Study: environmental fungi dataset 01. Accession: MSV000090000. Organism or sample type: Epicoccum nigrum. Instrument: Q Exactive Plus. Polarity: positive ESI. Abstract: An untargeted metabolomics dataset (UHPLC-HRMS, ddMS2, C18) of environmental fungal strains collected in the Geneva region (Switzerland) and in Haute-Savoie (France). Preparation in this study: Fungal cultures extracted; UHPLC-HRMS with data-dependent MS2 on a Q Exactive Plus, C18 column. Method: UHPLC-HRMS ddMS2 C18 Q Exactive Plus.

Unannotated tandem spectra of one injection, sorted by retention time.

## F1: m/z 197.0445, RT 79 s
67.0550 (7%)
95.0497 (6%)
123.0442 (6%)
151.0390 (88%)
179.0339 (96%)
197.0445 (100%)

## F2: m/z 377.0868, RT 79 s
151.0391 (54%)
179.0340 (38%)
181.0495 (21%)
197.0444 (100%)
359.0761 (17%)

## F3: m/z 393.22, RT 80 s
72.0816 (23%)
84.0816 (5%)
86.0973 (19%)
149.0234 (18%)
150.0269 (16%)
150.0916 (20%)
198.1125 (7%)
216.1230 (13%)
231.1706 (14%)
309.1812 (100%)
339.1912 (13%)
357.2020 (52%)
375.2131 (45%)
393.2233 (54%)

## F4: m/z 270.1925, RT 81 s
60.0563 (2%)
70.0660 (5%)
86.0971 (4%)
98.0606 (15%)
110.0603 (2%)
113.1078 (2%)
138.1279 (3%)
141.1024 (3%)
166.1226 (4%)
183.1492 (16%)
211.1441 (35%)
242.1982 (2%)
253.1655 (9%)
270.1925 (100%)

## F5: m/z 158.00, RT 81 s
78.9977 (15%)
97.0081 (50%)
106.9924 (27%)
125.0028 (100%)
139.0183 (4%)

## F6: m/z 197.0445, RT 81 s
67.0550 (4%)
95.0497 (5%)
123.0442 (5%)
151.0390 (70%)
179.0339 (75%)
197.0444 (100%)

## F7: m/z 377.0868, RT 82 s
151.0390 (47%)
179.0339 (34%)
181.0495 (21%)
197.0445 (100%)
359.0762 (15%)

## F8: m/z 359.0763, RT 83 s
91.0581 (10%)
151.0396 (9%)
179.0338 (20%)
180.0418 (34%)
181.0495 (27%)
193.0493 (8%)
211.0757 (9%)
257.0805 (10%)
285.0756 (15%)
303.0869 (12%)
313.0704 (24%)
331.0812 (39%)
341.0649 (18%)
359.0759 (100%)

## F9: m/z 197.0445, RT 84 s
67.0550 (3%)
95.0497 (4%)
123.0443 (4%)
151.0390 (71%)
179.0339 (78%)
197.0445 (100%)

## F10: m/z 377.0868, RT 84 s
151.0390 (45%)
179.0339 (34%)
181.0495 (22%)
197.0445 (100%)
359.0762 (14%)

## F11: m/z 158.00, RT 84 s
78.9977 (14%)
97.0081 (48%)
106.9923 (27%)
125.0027 (100%)

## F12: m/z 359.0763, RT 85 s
91.0579 (11%)
151.0388 (8%)
179.0339 (24%)
180.0416 (37%)
181.0496 (19%)
193.0492 (7%)
211.0753 (11%)
257.0815 (12%)
285.0760 (15%)
303.0879 (8%)
313.0706 (23%)
331.0815 (42%)
341.0663 (17%)
359.0751 (100%)

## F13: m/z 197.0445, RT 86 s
67.0550 (5%)
95.0496 (4%)
123.0443 (4%)
151.0390 (86%)
179.0339 (93%)
197.0445 (100%)

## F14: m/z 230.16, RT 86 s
70.0659 (29%)
71.0692 (16%)
86.0971 (58%)
87.1003 (46%)
116.0709 (100%)
117.0743 (75%)
212.1112 (9%)
230.1582 (34%)

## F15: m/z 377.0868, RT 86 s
151.0390 (52%)
179.0339 (36%)
181.0495 (22%)
197.0444 (100%)
331.0812 (4%)
359.0761 (14%)

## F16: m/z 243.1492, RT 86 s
91.0548 (5%)
93.0704 (9%)
103.0546 (7%)
121.0650 (100%)
123.0919 (28%)
243.1494 (31%)

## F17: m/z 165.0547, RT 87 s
79.0549 (8%)
81.0705 (10%)
91.0547 (5%)
109.0652 (11%)
137.0598 (100%)
165.0547 (56%)

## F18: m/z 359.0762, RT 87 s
91.0579 (10%)
151.0391 (11%)
179.0341 (30%)
180.0417 (39%)
181.0495 (22%)
193.0483 (8%)
211.0753 (11%)
257.0807 (14%)
285.0760 (19%)
303.0867 (12%)
313.0708 (24%)
331.0813 (44%)
341.0652 (19%)
359.0754 (100%)

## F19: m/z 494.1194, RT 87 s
81.0454 (4%)
82.0530 (5%)
186.1023 (5%)
270.0868 (22%)
271.0951 (24%)
314.0780 (13%)
315.0849 (100%)
316.0931 (6%)
494.1194 (80%)

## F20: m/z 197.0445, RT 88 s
67.0550 (5%)
95.0496 (5%)
123.0444 (4%)
151.0391 (86%)
179.0340 (97%)
197.0446 (100%)

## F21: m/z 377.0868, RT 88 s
151.0390 (43%)
179.0339 (31%)
181.0495 (23%)
197.0445 (100%)
359.0765 (12%)

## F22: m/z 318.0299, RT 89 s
70.0657 (10%)
224.9840 (29%)
242.9951 (14%)
248.0003 (6%)
252.9782 (30%)
270.9900 (15%)
271.9978 (20%)
275.9948 (26%)
277.0030 (100%)
295.0137 (72%)
309.0293 (5%)

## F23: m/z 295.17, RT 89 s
86.0971 (100%)
91.0585 (4%)
136.0759 (7%)
182.0813 (14%)
225.0429 (12%)

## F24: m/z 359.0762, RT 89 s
91.0582 (7%)
151.0392 (9%)
179.0339 (26%)
180.0417 (33%)
181.0497 (22%)
193.0499 (8%)
211.0751 (8%)
257.0804 (11%)
285.0758 (15%)
303.0862 (11%)
313.0706 (24%)
331.0811 (39%)
341.0654 (16%)
359.0755 (100%)

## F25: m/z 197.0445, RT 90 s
95.0496 (5%)
123.0443 (5%)
151.0390 (90%)
179.0339 (100%)
197.0444 (91%)

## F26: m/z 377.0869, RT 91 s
151.0390 (43%)
179.0338 (31%)
181.0496 (25%)
197.0445 (100%)
359.0761 (13%)

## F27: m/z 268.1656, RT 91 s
70.0659 (22%)
84.0815 (20%)
125.0711 (34%)
126.0916 (4%)
136.0619 (7%)
154.0738 (5%)
181.1337 (6%)
209.1286 (88%)
226.1550 (37%)
268.1656 (100%)

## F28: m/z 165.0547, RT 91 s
79.0549 (7%)
81.0705 (9%)
91.0547 (5%)
109.0652 (10%)
137.0598 (100%)
165.0547 (25%)

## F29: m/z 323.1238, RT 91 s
56.0503 (5%)
82.0658 (7%)
84.0814 (100%)
128.0707 (10%)
196.0604 (14%)
230.0818 (4%)
291.0986 (6%)
305.1132 (9%)
323.1238 (23%)

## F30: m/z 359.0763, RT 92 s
91.0580 (8%)
151.0387 (8%)
179.0340 (21%)
180.0417 (35%)
181.0495 (20%)
193.0497 (6%)
211.0756 (7%)
257.0809 (11%)
285.0758 (16%)
303.0862 (12%)
313.0705 (23%)
331.0812 (36%)
341.0659 (15%)
359.0757 (100%)

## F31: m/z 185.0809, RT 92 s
69.0342 (48%)
83.0134 (39%)
93.0704 (9%)
97.0653 (28%)
111.0444 (35%)
111.0808 (36%)
116.9722 (14%)
117.9800 (16%)
125.0235 (76%)
125.0599 (100%)
139.0754 (66%)
141.0547 (33%)
167.0703 (77%)
185.0809 (81%)

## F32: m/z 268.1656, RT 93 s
70.0659 (18%)
84.0814 (19%)
125.0711 (30%)
126.0915 (4%)
136.0621 (5%)
154.0739 (5%)
181.1337 (5%)
209.1285 (83%)
226.1549 (33%)
268.1656 (100%)

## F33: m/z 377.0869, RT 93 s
151.0390 (46%)
179.0338 (34%)
181.0495 (24%)
197.0444 (100%)
359.0761 (14%)

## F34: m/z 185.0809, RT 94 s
69.0343 (53%)
83.0134 (48%)
93.0705 (11%)
97.0653 (28%)
111.0445 (39%)
111.0808 (44%)
116.9722 (12%)
117.9800 (14%)
125.0236 (81%)
125.0600 (100%)
139.0755 (75%)
141.0547 (37%)
167.0703 (85%)
185.0810 (93%)

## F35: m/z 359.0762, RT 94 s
151.0389 (10%)
179.0339 (25%)
180.0417 (36%)
181.0495 (24%)
193.0495 (8%)
211.0758 (8%)
239.0698 (6%)
257.0812 (16%)
285.0761 (13%)
303.0854 (9%)
313.0711 (25%)
331.0812 (39%)
341.0657 (18%)
359.0757 (100%)

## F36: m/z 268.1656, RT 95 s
70.0659 (21%)
84.0814 (21%)
110.0717 (10%)
125.0712 (32%)
126.0917 (6%)
136.0619 (22%)
154.0737 (5%)
156.0772 (6%)
181.1339 (5%)
209.1285 (84%)
226.1550 (39%)
268.1655 (100%)

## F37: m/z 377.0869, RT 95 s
151.0389 (46%)
179.0338 (30%)
181.0495 (23%)
197.0444 (100%)
359.0758 (12%)

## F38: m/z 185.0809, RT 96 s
69.0342 (51%)
83.0134 (39%)
97.0653 (27%)
111.0444 (36%)
111.0808 (40%)
116.9722 (40%)
117.9800 (43%)
125.0235 (70%)
125.0599 (100%)
139.0754 (71%)
141.0546 (29%)
161.9693 (17%)
167.0703 (76%)
185.0808 (92%)

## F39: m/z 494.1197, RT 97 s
81.0454 (3%)
82.0530 (3%)
106.0653 (3%)
186.1025 (9%)
214.0976 (13%)
224.0818 (3%)
242.0922 (7%)
270.0869 (14%)
271.0952 (17%)
272.1028 (3%)
286.0826 (7%)
314.0771 (56%)
315.0848 (65%)
494.1192 (100%)

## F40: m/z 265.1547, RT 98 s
72.0815 (13%)
103.0546 (4%)
120.0810 (100%)
265.1545 (9%)

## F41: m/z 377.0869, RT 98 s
151.0390 (45%)
179.0339 (36%)
181.0494 (24%)
197.0444 (100%)
359.0759 (14%)

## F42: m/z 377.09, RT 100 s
151.0389 (47%)
179.0339 (32%)
181.0493 (25%)
197.0444 (100%)
359.0759 (11%)

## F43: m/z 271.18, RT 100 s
70.0658 (43%)
97.0764 (2%)
112.0872 (15%)
158.0923 (2%)
225.1706 (3%)
228.1705 (8%)
243.0758 (5%)
254.1497 (2%)
271.1764 (100%)

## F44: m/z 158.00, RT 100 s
78.9977 (14%)
97.0081 (52%)
106.9923 (28%)
125.0027 (100%)
139.0181 (4%)

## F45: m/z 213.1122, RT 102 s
70.0658 (6%)
81.0705 (7%)
88.0763 (8%)
91.0548 (4%)
95.0859 (8%)
105.0704 (10%)
109.0651 (87%)
123.0806 (34%)
133.0648 (18%)
149.0961 (7%)
151.0753 (100%)
169.0859 (6%)
195.1015 (29%)
213.1084 (6%)

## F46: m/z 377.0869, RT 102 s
151.0389 (45%)
179.0338 (33%)
181.0494 (21%)
197.0444 (100%)
359.0750 (10%)

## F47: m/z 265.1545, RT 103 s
55.0550 (6%)
72.0815 (100%)
120.0809 (14%)
166.0862 (15%)
265.1553 (8%)

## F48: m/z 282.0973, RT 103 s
86.0607 (4%)
151.0392 (6%)
179.0338 (39%)
196.0604 (15%)
208.0603 (33%)
236.0917 (20%)
264.0865 (100%)
282.0971 (33%)

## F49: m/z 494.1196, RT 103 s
82.0531 (7%)
186.1025 (4%)
270.0872 (18%)
271.0950 (20%)
272.1036 (4%)
314.0773 (13%)
315.0847 (100%)
316.0914 (5%)
494.1190 (63%)

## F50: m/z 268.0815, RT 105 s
136.0618 (9%)
151.0390 (9%)
179.0338 (30%)
222.0760 (100%)
268.0815 (22%)

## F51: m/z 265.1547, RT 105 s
55.0551 (8%)
72.0815 (100%)
120.0809 (12%)
166.0861 (14%)
265.1544 (7%)

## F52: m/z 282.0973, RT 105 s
151.0389 (5%)
179.0338 (37%)
196.0604 (13%)
208.0604 (33%)
236.0918 (18%)
264.0865 (100%)
267.9986 (5%)
282.0970 (33%)

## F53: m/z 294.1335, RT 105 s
128.0622 (6%)
143.0854 (4%)
145.0648 (12%)
171.0803 (13%)
188.1068 (7%)
189.0910 (5%)
198.0911 (5%)
199.0753 (6%)
216.1018 (21%)
217.0860 (11%)
244.0966 (10%)
276.1229 (20%)
277.1065 (6%)
294.1333 (100%)

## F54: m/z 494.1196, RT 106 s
66.0539 (13%)
82.0531 (7%)
270.0862 (19%)
271.0948 (17%)
314.0783 (15%)
315.0847 (100%)
494.1195 (75%)

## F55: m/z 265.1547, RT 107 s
55.0550 (9%)
72.0815 (100%)
120.0809 (14%)
166.0862 (16%)
234.0999 (11%)
265.1549 (9%)

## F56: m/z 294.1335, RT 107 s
65.8884 (5%)
71.0498 (5%)
128.0622 (6%)
145.0647 (12%)
171.0804 (14%)
188.1072 (6%)
189.0912 (5%)
198.0912 (7%)
199.0756 (6%)
216.1018 (27%)
217.0857 (8%)
244.0968 (24%)
276.1228 (24%)
294.1334 (100%)

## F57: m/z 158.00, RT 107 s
78.9976 (16%)
97.0081 (51%)
106.9923 (27%)
125.0026 (100%)
139.0182 (5%)

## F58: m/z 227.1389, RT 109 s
68.0502 (24%)
69.0343 (6%)
70.0660 (6%)
86.0607 (6%)
86.0970 (100%)
96.0448 (7%)
114.0551 (14%)
153.1387 (10%)
181.1335 (54%)
227.1391 (93%)

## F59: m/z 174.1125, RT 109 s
69.0706 (7%)
86.0970 (100%)
118.0654 (6%)
128.1071 (51%)
132.1019 (18%)

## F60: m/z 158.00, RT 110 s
78.9977 (16%)
97.0081 (50%)
106.9923 (29%)
125.0027 (100%)
139.0183 (5%)
